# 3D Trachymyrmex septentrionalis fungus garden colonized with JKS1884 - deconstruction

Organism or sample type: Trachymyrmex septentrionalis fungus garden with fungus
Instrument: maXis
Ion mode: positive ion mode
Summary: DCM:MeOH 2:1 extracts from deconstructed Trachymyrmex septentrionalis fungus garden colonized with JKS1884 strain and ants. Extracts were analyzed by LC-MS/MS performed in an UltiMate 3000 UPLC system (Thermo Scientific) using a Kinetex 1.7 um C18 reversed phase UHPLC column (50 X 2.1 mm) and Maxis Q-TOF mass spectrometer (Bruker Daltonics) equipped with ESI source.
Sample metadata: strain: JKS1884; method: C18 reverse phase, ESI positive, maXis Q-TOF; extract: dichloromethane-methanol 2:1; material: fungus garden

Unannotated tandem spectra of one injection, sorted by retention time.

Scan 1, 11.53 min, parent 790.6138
724.6282 / 68; 723.6279 / 470; 722.6284 / 1000; 722.5628 / 98; 687.4150 / 25; 435.2256 / 35
429.2930 / 25; 421.2687 / 106; 420.2730 / 170; 402.2637 / 26; 364.0998 / 31; 318.2170 / 27
309.1526 / 29; 227.1256 / 34; 146.0203 / 28; 132.0007 / 34; 120.9846 / 26

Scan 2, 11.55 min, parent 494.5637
494.5645 / 1000; 492.5567 / 123; 296.2794 / 39; 284.3285 / 77; 282.2673 / 46; 271.3244 / 39
270.3026 / 77; 256.2991 / 37; 253.1185 / 46; 251.1497 / 35; 244.2918 / 40; 242.2934 / 43
240.2687 / 36; 239.2349 / 84; 216.2420 / 59; 212.2325 / 46; 212.2042 / 36; 204.1125 / 39
170.1554 / 35; 142.1174 / 41; 141.1339 / 37; 109.1080 / 37

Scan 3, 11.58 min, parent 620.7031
620.6996 / 1000; 618.7304 / 56; 618.6432 / 52; 602.0526 / 33; 558.0112 / 57; 540.0131 / 182
539.9078 / 32; 477.9889 / 59; 475.9862 / 59; 413.9818 / 63; 393.9798 / 38; 356.4000 / 35
340.3947 / 41; 338.3765 / 35; 336.3776 / 38; 333.9400 / 37; 301.3308 / 35; 300.3300 / 227
289.9509 / 33; 282.3227 / 32; 161.0215 / 32; 97.1073 / 35

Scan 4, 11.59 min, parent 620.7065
618.7189 / 195; 618.6832 / 233; 618.6421 / 136; 605.6373 / 170; 558.0453 / 113; 540.0177 / 415
539.9472 / 118; 478.0239 / 311; 476.0119 / 128; 415.9873 / 141; 393.9675 / 158; 340.4016 / 131
331.9366 / 134; 301.3232 / 137; 300.3275 / 1000; 300.2892 / 275; 291.9408 / 141; 290.9348 / 130
287.9446 / 122; 284.3443 / 114; 284.3095 / 105; 282.3321 / 227

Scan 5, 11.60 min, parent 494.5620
494.5565 / 1000; 492.5741 / 261; 401.9199 / 188; 381.7557 / 160; 309.7939 / 196; 307.1184 / 177
300.3377 / 217; 296.3265 / 152; 282.3219 / 163; 273.2277 / 147; 270.3204 / 342; 241.2449 / 209
239.2504 / 198; 239.2240 / 147; 226.2639 / 152; 222.1092 / 182; 200.2192 / 190; 133.0282 / 201
126.1381 / 155

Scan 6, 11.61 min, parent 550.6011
548.5970 / 160; 548.5623 / 180; 534.5923 / 138; 421.2354 / 59; 357.4022 / 83; 356.3864 / 836
338.3758 / 187; 337.7617 / 59; 314.3054 / 116; 312.3592 / 136; 300.3303 / 138; 298.3528 / 64
298.3074 / 111; 297.3210 / 86; 296.3290 / 1000; 282.3075 / 96; 272.2924 / 343; 268.2549 / 137
267.2642 / 693; 114.0901 / 60; 109.1037 / 69; 95.0862 / 73

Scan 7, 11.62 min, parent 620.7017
620.7039 / 1000; 618.6906 / 97; 558.0205 / 44; 540.0125 / 124; 477.9788 / 48; 415.9649 / 49
393.9763 / 52; 373.9729 / 21; 351.9584 / 22; 341.3955 / 25; 340.3849 / 26; 338.3758 / 21
331.9553 / 30; 301.3305 / 26; 301.1955 / 20; 300.3243 / 223; 298.3036 / 22; 290.9377 / 22
289.9347 / 21; 284.3266 / 23; 282.2830 / 32; 209.9482 / 21

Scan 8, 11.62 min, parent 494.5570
494.5636 / 1000; 492.5503 / 137; 409.2679 / 31; 370.3691 / 45; 354.8185 / 31; 309.0943 / 35
303.1929 / 41; 298.3259 / 38; 284.3233 / 38; 268.2778 / 35; 267.2713 / 35; 258.2774 / 34
242.2826 / 67; 240.2575 / 49; 239.2333 / 56; 140.1393 / 42; 128.1438 / 35

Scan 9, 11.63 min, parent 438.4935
436.4807 / 899; 422.4760 / 601; 381.4178 / 414; 235.1175 / 563; 186.2221 / 1000; 160.1741 / 578

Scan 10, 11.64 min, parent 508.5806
508.5785 / 1000; 506.5619 / 11; 357.3896 / 46; 356.3866 / 251; 340.3929 / 7; 338.3768 / 26
285.3305 / 7; 284.3306 / 29; 272.2926 / 7; 256.2988 / 23

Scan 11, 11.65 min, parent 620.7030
620.7034 / 1000; 618.6976 / 78; 558.0181 / 48; 540.9942 / 27; 540.0006 / 103; 477.9836 / 64
476.9904 / 28; 475.9937 / 40; 455.9887 / 48; 415.9696 / 36; 393.9627 / 36; 340.3964 / 28
338.3763 / 30; 301.3289 / 25; 300.3265 / 186; 290.9298 / 24; 289.9440 / 23; 282.2809 / 25
221.1174 / 26; 166.1548 / 20; 140.1441 / 25; 97.1045 / 20

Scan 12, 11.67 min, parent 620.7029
620.7074 / 1000; 618.6890 / 104; 604.6140 / 39; 558.0159 / 34; 540.0027 / 224; 478.9968 / 26
477.9879 / 61; 475.9980 / 35; 475.9632 / 26; 426.4586 / 25; 415.9821 / 35; 413.9803 / 33
393.9718 / 43; 338.3669 / 50; 301.3292 / 29; 300.3263 / 342; 282.3170 / 65; 263.2075 / 32
208.1824 / 25; 186.9645 / 25; 137.1302 / 26; 115.0116 / 29

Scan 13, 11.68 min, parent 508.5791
508.5794 / 1000; 506.5637 / 8; 357.3890 / 50; 356.3870 / 313; 338.3753 / 22; 284.3316 / 27
257.2978 / 9; 256.2985 / 21

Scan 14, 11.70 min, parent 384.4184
384.4174 / 156; 382.4330 / 199; 335.1520 / 49; 323.1765 / 61; 311.0098 / 57; 300.3175 / 95
295.3322 / 49; 284.3292 / 86; 282.3163 / 161; 273.2947 / 236; 272.2931 / 1000; 256.3033 / 552
255.2843 / 124; 254.2834 / 652; 240.2659 / 136; 206.0123 / 50; 198.2267 / 62; 142.1588 / 94

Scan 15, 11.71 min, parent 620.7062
620.7051 / 1000; 618.6917 / 93; 618.3348 / 28; 604.6388 / 52; 558.0026 / 71; 540.0084 / 97
477.9956 / 46; 475.9904 / 65; 456.0069 / 37; 415.9648 / 47; 393.9655 / 45; 356.3814 / 38
340.3850 / 62; 338.3781 / 48; 301.3296 / 88; 300.3305 / 138; 300.2887 / 64; 291.9464 / 28
284.3252 / 46; 282.3144 / 41; 282.2755 / 48; 147.9453 / 27

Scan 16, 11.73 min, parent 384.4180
382.4313 / 182; 382.3008 / 37; 340.3869 / 37; 339.3466 / 39; 301.3406 / 50; 300.3264 / 129
282.3120 / 151; 274.2965 / 58; 273.2960 / 156; 272.2932 / 1000; 257.3018 / 180; 256.2966 / 400
255.2878 / 136; 254.2836 / 703; 244.9507 / 36; 240.2637 / 52; 226.2478 / 42; 198.2169 / 63
184.2074 / 91; 167.0272 / 46; 156.1771 / 42; 155.0018 / 37

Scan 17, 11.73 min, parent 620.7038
620.7043 / 1000; 618.7101 / 49; 602.6177 / 24; 558.0148 / 73; 540.0045 / 104; 477.9920 / 33
475.9856 / 34; 455.9861 / 37; 415.9600 / 22; 393.9679 / 51; 368.3436 / 19; 340.3901 / 42
338.3814 / 26; 301.3265 / 42; 300.3212 / 226; 300.2865 / 52; 298.2939 / 27; 296.3322 / 21
290.9389 / 30; 288.9852 / 20; 282.3098 / 26; 113.1330 / 19

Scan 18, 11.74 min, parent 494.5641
494.5639 / 1000; 492.5556 / 35; 492.5131 / 82; 354.8119 / 33; 310.3241 / 31; 300.2769 / 41
296.3137 / 32; 285.3337 / 35; 284.3286 / 110; 282.3197 / 40; 280.3074 / 31; 279.2838 / 31
272.2907 / 30; 268.9745 / 30; 268.7592 / 32; 267.2664 / 35; 242.2831 / 50; 240.2622 / 30
179.1800 / 51; 175.0025 / 36; 100.1120 / 54

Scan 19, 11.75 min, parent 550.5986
550.5947 / 1000; 548.5993 / 72; 535.6026 / 25; 534.5715 / 28; 357.3955 / 53; 356.3865 / 377
340.3890 / 19; 338.3800 / 33; 324.3615 / 18; 314.3042 / 28; 300.3290 / 52; 298.3125 / 80
297.3385 / 52; 296.3293 / 257; 296.2893 / 32; 284.3315 / 81; 282.3080 / 44; 273.2913 / 20
272.2907 / 43; 270.3204 / 18; 268.2788 / 33; 267.2658 / 192

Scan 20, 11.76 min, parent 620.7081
620.7046 / 1000; 618.7078 / 38; 604.6423 / 39; 558.0330 / 36; 541.0020 / 28; 540.0075 / 168
536.6365 / 21; 477.9803 / 52; 475.9952 / 34; 455.9856 / 20; 413.9900 / 23; 368.3912 / 27
338.3813 / 24; 328.3633 / 20; 313.3663 / 21; 301.3448 / 54; 300.3241 / 316; 300.2923 / 39
284.3484 / 22; 282.3140 / 30; 282.2798 / 30; 110.1097 / 23

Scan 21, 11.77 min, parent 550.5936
550.5925 / 1000; 548.5715 / 32; 534.5903 / 45; 357.3917 / 46; 356.3870 / 310; 340.3879 / 17
338.3723 / 61; 315.3094 / 19; 314.3074 / 22; 311.3051 / 16; 300.3217 / 30; 299.3145 / 23
298.3099 / 57; 297.3354 / 38; 296.3292 / 182; 284.3322 / 65; 272.2943 / 22; 270.3067 / 19
268.2679 / 36; 267.2653 / 156; 150.1075 / 16; 121.1026 / 16

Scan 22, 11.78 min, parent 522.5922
522.5936 / 1000; 520.5712 / 39; 508.3787 / 21; 506.5749 / 23; 506.5523 / 22; 375.1878 / 20
370.3979 / 31; 366.3954 / 20; 356.3843 / 38; 328.3539 / 82; 300.3322 / 31; 296.3297 / 49
286.3095 / 20; 285.3347 / 27; 284.3322 / 26; 282.3053 / 34; 274.1198 / 21; 270.3123 / 54
268.2949 / 36; 239.2384 / 59; 226.2669 / 21; 109.1044 / 22

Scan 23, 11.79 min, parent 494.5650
494.5634 / 1000; 492.5688 / 46; 492.5382 / 65; 434.4467 / 44; 370.3611 / 62; 336.3660 / 55
325.3393 / 50; 324.3226 / 82; 318.7984 / 50; 300.3310 / 105; 284.3280 / 61; 282.3102 / 80
272.3054 / 38; 270.3298 / 59; 243.2875 / 39; 242.2858 / 71; 239.2386 / 68; 169.1720 / 38
145.1082 / 37; 138.1349 / 46; 111.1205 / 48; 95.0845 / 44

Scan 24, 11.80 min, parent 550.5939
550.5932 / 1000; 548.5991 / 50; 534.6057 / 56; 534.5576 / 20; 357.3948 / 34; 356.3932 / 179
340.3958 / 33; 338.3752 / 23; 326.3855 / 17; 300.3163 / 28; 298.3497 / 17; 298.3035 / 41
297.3380 / 46; 296.3325 / 145; 296.2850 / 32; 284.3272 / 72; 282.3150 / 52; 272.2965 / 51
268.2745 / 64; 267.2689 / 149; 111.1076 / 14; 97.1015 / 14

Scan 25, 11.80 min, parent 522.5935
522.5916 / 1000; 520.5699 / 70; 519.5605 / 23; 370.4236 / 24; 356.3832 / 85; 352.3890 / 21
328.3587 / 116; 310.3427 / 34; 296.3287 / 68; 286.3113 / 25; 284.3226 / 38; 282.3214 / 30
270.3133 / 46; 269.3175 / 28; 267.2666 / 46; 242.2799 / 25; 240.2371 / 24; 239.2393 / 52
237.1163 / 21; 176.9912 / 23; 109.0999 / 25; 100.0791 / 25

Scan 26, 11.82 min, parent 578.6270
578.6283 / 1000; 576.6329 / 155; 562.6248 / 41; 540.3447 / 38; 462.2598 / 35; 340.3951 / 68
338.3871 / 80; 326.3785 / 36; 324.3611 / 131; 324.3315 / 63; 323.3195 / 38; 313.3701 / 54
301.3249 / 61; 300.3247 / 99; 296.3348 / 34; 295.2993 / 92; 282.3149 / 34; 271.3385 / 31
270.3109 / 119; 267.2696 / 96; 239.2295 / 42; 134.1023 / 35

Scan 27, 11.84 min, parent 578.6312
578.6276 / 1000; 576.6471 / 177; 563.6212 / 31; 562.5917 / 29; 340.3438 / 29; 338.3805 / 32
332.1611 / 26; 326.3738 / 65; 326.3395 / 32; 324.3368 / 31; 300.3261 / 185; 297.3299 / 26
296.3325 / 91; 295.2957 / 76; 285.3325 / 47; 284.3301 / 59; 270.3095 / 49; 268.2953 / 35
267.2652 / 53; 256.2989 / 26; 254.2850 / 26; 133.9740 / 25

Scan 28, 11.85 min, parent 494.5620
494.5617 / 1000; 492.5446 / 56; 491.3091 / 31; 363.1705 / 33; 352.3656 / 29; 344.8347 / 34
342.3429 / 64; 336.3718 / 40; 327.3946 / 38; 324.3270 / 36; 309.1184 / 28; 301.3239 / 34
300.3269 / 93; 285.0994 / 33; 282.3157 / 67; 261.1775 / 32; 254.9064 / 28; 235.0086 / 40
211.2010 / 31; 184.2051 / 37; 183.0124 / 31; 172.1664 / 30

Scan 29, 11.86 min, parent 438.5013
438.4969 / 1000; 436.4884 / 88; 314.3430 / 54; 286.3315 / 59; 284.3420 / 59; 270.3014 / 58
207.1414 / 52; 202.2244 / 46

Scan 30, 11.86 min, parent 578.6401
578.6410 / 1000; 576.6436 / 118; 576.5577 / 27; 563.6283 / 28; 491.2635 / 30; 398.1208 / 32
328.3618 / 36; 327.3831 / 44; 326.3765 / 42; 324.3245 / 28; 323.3309 / 36; 312.3649 / 53
312.3277 / 38; 308.3309 / 41; 300.3235 / 180; 295.3026 / 56; 284.3236 / 90; 270.3152 / 27
268.2987 / 60; 267.2671 / 87; 111.1157 / 28; 97.1035 / 37

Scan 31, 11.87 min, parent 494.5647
494.5648 / 1000; 492.5480 / 52; 352.3460 / 45; 342.3289 / 33; 336.8065 / 47; 324.3271 / 91
323.3360 / 37; 305.0652 / 39; 300.3299 / 110; 298.3065 / 69; 296.2777 / 34; 285.3278 / 56
284.3371 / 36; 270.3171 / 38; 269.2952 / 33; 268.2968 / 73; 242.2971 / 68; 241.2686 / 31
211.2175 / 33; 132.1419 / 39; 115.9666 / 38; 107.0810 / 32

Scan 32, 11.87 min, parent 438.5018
438.5037 / 1000; 436.4852 / 150; 422.4691 / 59; 391.9982 / 49; 384.4235 / 57; 380.4164 / 69
338.3772 / 76; 270.3164 / 47; 256.2520 / 46; 231.0507 / 57; 187.0325 / 51; 163.0723 / 45
149.0989 / 67

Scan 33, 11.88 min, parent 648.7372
648.7347 / 1000; 646.7271 / 172; 610.2440 / 60; 564.6306 / 89; 531.4161 / 59; 462.2196 / 67
434.2834 / 66; 380.3872 / 63; 367.1897 / 54; 356.3871 / 138; 340.3443 / 57; 338.3729 / 87
328.3582 / 251; 324.3582 / 63; 320.3233 / 64; 319.2809 / 58; 313.3230 / 82; 300.3206 / 57
284.3301 / 94; 270.2927 / 82; 244.2616 / 72; 153.1330 / 52

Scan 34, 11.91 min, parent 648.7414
648.7399 / 1000; 646.7526 / 89; 646.6926 / 94; 630.4619 / 48; 370.3710 / 80; 365.2333 / 45
356.4048 / 58; 335.2163 / 56; 329.3587 / 61; 328.3678 / 143; 328.3210 / 72; 326.3861 / 45
324.3205 / 85; 307.1860 / 64; 298.1589 / 56; 283.3307 / 48; 181.0761 / 53

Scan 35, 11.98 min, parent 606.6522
606.6529 / 1000; 604.6584 / 71; 590.6570 / 57; 536.5849 / 15; 356.3920 / 18; 352.3915 / 31
329.3816 / 18; 328.3608 / 63; 326.3816 / 16; 324.3319 / 45; 323.3354 / 94; 310.3406 / 22
298.3359 / 21; 297.3359 / 20; 296.3322 / 56; 295.2881 / 15; 284.3287 / 47; 282.3184 / 27
268.2717 / 17; 267.2703 / 76; 207.2072 / 18; 165.1750 / 14

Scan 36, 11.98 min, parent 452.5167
452.5184 / 1000; 450.5104 / 26; 381.2768 / 28; 341.3921 / 34; 338.3757 / 26; 329.3598 / 53
328.3556 / 93; 323.1381 / 21; 301.3252 / 49; 300.3223 / 248; 284.3264 / 49; 273.8046 / 27
272.2889 / 25; 265.0164 / 22; 201.2412 / 27; 200.2228 / 23; 150.1035 / 26; 146.1575 / 24
132.1422 / 26

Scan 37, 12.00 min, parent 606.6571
606.6528 / 1000; 604.6752 / 41; 591.6725 / 33; 356.3869 / 31; 353.4018 / 20; 352.3903 / 68
340.3961 / 47; 338.3799 / 14; 328.3584 / 40; 326.3798 / 15; 324.3372 / 41; 323.3335 / 64
300.3223 / 22; 297.3438 / 19; 296.3329 / 72; 296.2993 / 18; 285.3393 / 21; 284.3336 / 28
282.3155 / 60; 268.2949 / 19; 268.2592 / 27; 267.2684 / 80

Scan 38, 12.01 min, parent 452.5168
452.5172 / 1000; 450.5031 / 31; 366.4041 / 24; 366.3642 / 23; 328.3583 / 55; 326.3787 / 41
319.2263 / 21; 310.3450 / 24; 301.3290 / 81; 300.3277 / 382; 299.3165 / 25; 284.3268 / 34
283.3219 / 29; 282.3082 / 35; 280.2986 / 23; 229.2822 / 24; 228.2655 / 30; 216.2313 / 23
201.2389 / 24; 200.2345 / 29; 171.0072 / 19

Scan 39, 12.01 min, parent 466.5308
466.5319 / 1000; 464.5206 / 243; 422.8032 / 77; 406.4438 / 74; 356.3881 / 331; 352.3961 / 117
352.3587 / 114; 340.3882 / 75; 339.3727 / 61; 314.3344 / 77; 300.3309 / 80; 270.3098 / 102
256.2971 / 61; 254.2834 / 68; 242.2845 / 88; 212.2435 / 65; 195.0254 / 56; 161.1348 / 62
159.1926 / 68

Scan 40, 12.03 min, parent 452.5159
452.5149 / 1000; 450.5048 / 33; 384.4212 / 23; 368.3852 / 18; 338.3721 / 33; 329.3617 / 17
328.3617 / 19; 325.3723 / 19; 310.3459 / 28; 301.3294 / 57; 300.3253 / 450; 290.7921 / 17
284.3327 / 52; 283.3141 / 30; 282.3154 / 48; 276.9886 / 16; 200.2368 / 17; 183.0609 / 17
156.0046 / 25; 111.1183 / 19

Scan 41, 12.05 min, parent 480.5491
480.5481 / 1000; 357.3920 / 18; 356.3854 / 103; 340.3871 / 19; 338.3783 / 15; 329.3583 / 79
328.3560 / 490; 312.3665 / 26; 311.3234 / 11; 310.3474 / 47; 310.3179 / 12; 284.3319 / 20
256.2953 / 24; 244.2622 / 13; 228.2726 / 11

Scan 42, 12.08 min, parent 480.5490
480.5499 / 1000; 478.5331 / 19; 357.3962 / 10; 356.3895 / 83; 354.3794 / 9; 338.3814 / 10
329.3603 / 69; 328.3561 / 338; 324.3712 / 7; 310.3479 / 47; 284.3336 / 16; 257.3040 / 10
256.3005 / 42; 244.2682 / 16; 229.2696 / 11; 228.2724 / 16

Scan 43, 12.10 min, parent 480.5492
480.5480 / 1000; 478.5518 / 13; 478.5229 / 11; 357.3881 / 17; 356.3862 / 55; 355.3920 / 10
354.3709 / 10; 340.4014 / 11; 339.3871 / 9; 338.3705 / 10; 329.3596 / 50; 328.3562 / 231
328.3156 / 14; 311.3522 / 11; 310.3477 / 41; 298.3005 / 10; 284.3357 / 15; 283.3177 / 19
256.3018 / 25; 228.2688 / 24; 226.2508 / 13; 165.0492 / 9

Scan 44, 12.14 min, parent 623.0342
623.0302 / 865; 620.7050 / 447; 558.0163 / 293; 541.0103 / 82; 540.0045 / 1000; 478.9847 / 66
477.9883 / 360; 475.9928 / 236; 457.9795 / 61; 455.9850 / 165; 415.9722 / 119; 413.9760 / 107
393.9676 / 267; 351.9581 / 53; 331.9533 / 146; 300.3181 / 58; 290.9217 / 54; 289.9443 / 58
287.9418 / 51; 274.9338 / 54; 269.9320 / 49; 125.9923 / 55

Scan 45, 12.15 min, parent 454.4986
452.5200 / 943; 452.2971 / 24; 435.1823 / 29; 395.1239 / 33; 385.4133 / 23; 367.4120 / 30
338.3728 / 32; 328.3529 / 33; 318.8020 / 28; 311.1573 / 26; 301.3289 / 275; 300.3257 / 1000
299.1171 / 25; 284.3324 / 43; 283.3106 / 49; 282.3204 / 101; 274.7953 / 29; 264.1306 / 24
207.0740 / 23; 142.1614 / 25; 132.1415 / 26; 102.0895 / 37

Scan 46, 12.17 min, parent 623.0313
623.0280 / 932; 620.7023 / 312; 558.0117 / 383; 541.0029 / 97; 540.0005 / 1000; 477.9824 / 356
475.9893 / 236; 457.9779 / 54; 455.9854 / 153; 415.9698 / 172; 413.9725 / 154; 393.9663 / 225
373.9686 / 52; 353.9522 / 67; 351.9602 / 70; 349.9657 / 50; 331.9523 / 140; 291.9331 / 42
289.9427 / 85; 287.9449 / 56; 269.9291 / 46; 247.9281 / 47

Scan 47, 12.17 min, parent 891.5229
891.5161 / 118; 873.5135 / 49; 857.5178 / 43; 762.3920 / 41; 761.3871 / 111; 649.5024 / 30
632.4842 / 42; 631.4954 / 89; 613.4733 / 51; 591.5021 / 30; 501.3593 / 104; 465.1574 / 35
453.0889 / 31; 415.2253 / 74; 323.0647 / 31; 291.2343 / 96; 285.0359 / 32; 285.0125 / 29
284.0231 / 117; 283.0197 / 1000; 279.0194 / 68; 264.9998 / 83

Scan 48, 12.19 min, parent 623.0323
623.0341 / 799; 620.7057 / 226; 558.0222 / 307; 541.0111 / 165; 540.0076 / 1000; 477.9925 / 428
475.9999 / 251; 455.9871 / 180; 415.9745 / 174; 413.9734 / 125; 393.9729 / 275; 353.9595 / 86
352.9467 / 62; 351.9621 / 136; 333.9541 / 61; 331.9536 / 168; 291.9434 / 76; 290.9264 / 60
289.9488 / 87; 287.9536 / 60; 247.9330 / 66; 226.9531 / 62

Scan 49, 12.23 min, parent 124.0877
124.0879 / 1000; 122.0957 / 167; 121.0937 / 53; 108.0761 / 66

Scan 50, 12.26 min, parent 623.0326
623.0353 / 995; 620.6994 / 52; 558.0197 / 333; 541.0115 / 125; 540.0093 / 1000; 478.9914 / 51
477.9920 / 340; 475.9937 / 192; 457.9858 / 73; 455.9911 / 194; 416.9590 / 51; 415.9749 / 202
413.9799 / 123; 393.9750 / 199; 391.9765 / 52; 353.9588 / 79; 351.9623 / 93; 331.9530 / 127
291.9362 / 68; 274.9288 / 58; 269.9355 / 61; 226.9545 / 57

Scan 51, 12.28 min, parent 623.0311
623.0323 / 996; 558.0172 / 338; 541.0090 / 126; 540.0060 / 1000; 477.9905 / 360; 475.9902 / 186
457.9892 / 57; 455.9891 / 251; 415.9736 / 145; 414.9629 / 50; 413.9766 / 180; 395.9629 / 58
393.9682 / 242; 391.9810 / 54; 353.9504 / 67; 351.9594 / 101; 331.9561 / 148; 289.9453 / 54
287.9441 / 77; 274.9316 / 48; 226.9524 / 48; 216.9246 / 47

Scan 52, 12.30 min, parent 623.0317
623.0325 / 1000; 602.0286 / 47; 559.0138 / 47; 558.0192 / 338; 541.0079 / 121; 540.0057 / 907
478.9863 / 64; 477.9888 / 374; 475.9945 / 215; 457.9828 / 81; 455.9882 / 183; 415.9747 / 156
413.9745 / 132; 393.9695 / 259; 373.9626 / 51; 353.9566 / 56; 351.9568 / 119; 349.9645 / 62
331.9526 / 193; 289.9422 / 86; 269.9348 / 72; 247.9331 / 47

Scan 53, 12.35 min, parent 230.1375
213.1143 / 121; 189.1093 / 428; 188.1079 / 143; 183.0333 / 101; 172.0927 / 232; 163.9680 / 130
162.1015 / 99; 149.0816 / 575; 148.0896 / 773; 143.0017 / 90; 125.0850 / 97; 124.0901 / 1000
120.9679 / 128; 119.9778 / 191; 118.9692 / 270; 115.9867 / 119; 108.0675 / 298; 107.0639 / 616

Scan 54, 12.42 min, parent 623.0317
623.0322 / 859; 558.0166 / 280; 541.0105 / 92; 540.0043 / 1000; 478.9857 / 41; 477.9883 / 362
475.9920 / 219; 457.9794 / 63; 455.9880 / 184; 415.9710 / 147; 413.9745 / 112; 395.9661 / 43
393.9704 / 220; 391.9749 / 43; 353.9588 / 47; 351.9589 / 95; 349.9654 / 46; 331.9540 / 99
329.9578 / 43; 309.9520 / 58; 289.9425 / 64; 125.9925 / 44

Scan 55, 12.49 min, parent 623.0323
623.0325 / 1000; 559.0196 / 37; 558.0159 / 316; 541.0105 / 139; 540.0056 / 988; 477.9891 / 438
475.9939 / 242; 457.9845 / 74; 455.9882 / 204; 415.9732 / 126; 413.9778 / 141; 411.9824 / 35
395.9676 / 41; 393.9706 / 203; 353.9526 / 57; 352.9438 / 40; 351.9590 / 84; 331.9543 / 114
329.9572 / 45; 289.9458 / 76; 287.9485 / 42; 269.9369 / 45

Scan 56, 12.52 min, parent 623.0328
623.0335 / 949; 559.0173 / 39; 558.0173 / 356; 541.0090 / 131; 540.0068 / 1000; 478.9889 / 37
477.9904 / 389; 475.9938 / 207; 457.9851 / 73; 455.9868 / 205; 415.9732 / 115; 413.9769 / 149
395.9668 / 41; 393.9706 / 200; 353.9554 / 47; 351.9610 / 96; 333.9507 / 47; 331.9541 / 121
291.9380 / 41; 290.9290 / 36; 289.9441 / 47; 287.9474 / 44

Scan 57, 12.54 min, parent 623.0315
623.0314 / 965; 559.0196 / 45; 558.0173 / 340; 541.0089 / 125; 540.0059 / 1000; 478.9842 / 46
477.9895 / 386; 475.9932 / 231; 457.9850 / 66; 455.9885 / 191; 415.9720 / 125; 413.9759 / 131
395.9662 / 39; 393.9706 / 201; 373.9630 / 39; 353.9559 / 46; 351.9607 / 76; 333.9496 / 45
331.9528 / 106; 290.9286 / 46; 289.9422 / 64; 287.9499 / 43

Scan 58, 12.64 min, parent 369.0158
315.8750 / 345; 313.9658 / 733; 304.8128 / 356; 271.9296 / 728; 262.9920 / 414; 250.9394 / 471
238.9126 / 408; 156.9995 / 1000; 146.9930 / 445; 124.0892 / 728

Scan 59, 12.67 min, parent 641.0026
641.0021 / 391; 637.9798 / 87; 626.7643 / 86; 622.0254 / 196; 621.9797 / 91; 603.0317 / 270
602.0245 / 1000; 582.0336 / 162; 552.3273 / 71; 540.0147 / 178; 526.1755 / 93; 518.0117 / 141
510.8527 / 68; 509.3027 / 94; 486.8500 / 70; 456.0054 / 105; 451.7345 / 67; 388.8127 / 92
320.9911 / 89; 284.9264 / 67; 250.9390 / 163; 169.9774 / 83

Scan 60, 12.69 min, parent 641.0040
641.0026 / 240; 637.9679 / 87; 622.0215 / 60; 603.0251 / 126; 602.0227 / 1000; 595.9343 / 41
582.0233 / 76; 540.0000 / 52; 538.0082 / 73; 533.6921 / 43; 533.3671 / 41; 527.7557 / 46
518.0054 / 46; 515.2957 / 38; 495.8870 / 42; 459.9896 / 48; 456.0032 / 39; 371.9619 / 46
351.9619 / 38; 250.9363 / 54; 230.9047 / 45; 167.9957 / 43

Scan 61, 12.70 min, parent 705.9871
685.9735 / 87; 683.9399 / 56; 646.0279 / 150; 645.0109 / 111; 644.0106 / 1000; 623.0146 / 58
622.0374 / 203; 617.9492 / 56; 615.3734 / 53; 609.7606 / 56; 603.0116 / 52; 602.0157 / 338
582.0415 / 81; 578.7263 / 52; 562.0038 / 63; 533.8342 / 60; 527.9329 / 66; 517.9758 / 74
509.3679 / 62; 268.9662 / 90; 150.1133 / 55; 146.1019 / 77

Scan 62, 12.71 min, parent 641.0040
637.9911 / 68; 623.0491 / 50; 622.0427 / 72; 603.0188 / 97; 602.0182 / 1000; 582.0388 / 82
582.0073 / 44; 562.0009 / 54; 553.6907 / 43; 540.0129 / 81; 535.0037 / 41; 518.9874 / 43
517.9929 / 70; 510.0718 / 42; 508.3453 / 51; 471.7976 / 41; 454.0022 / 43; 387.9232 / 50
333.9852 / 43; 313.2034 / 62; 250.9358 / 41; 119.0873 / 45

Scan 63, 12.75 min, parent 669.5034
641.4999 / 99; 641.0002 / 82; 623.0304 / 190; 622.0958 / 52; 622.0293 / 1000; 603.0208 / 56
602.0239 / 372; 577.4241 / 64; 558.0573 / 49; 552.2798 / 42; 540.0113 / 96; 539.9375 / 43
522.7106 / 43; 516.2936 / 42; 483.4447 / 44; 474.1364 / 44; 457.4288 / 42; 430.5013 / 40
303.1848 / 52; 282.8859 / 41; 250.9394 / 43; 232.9172 / 41
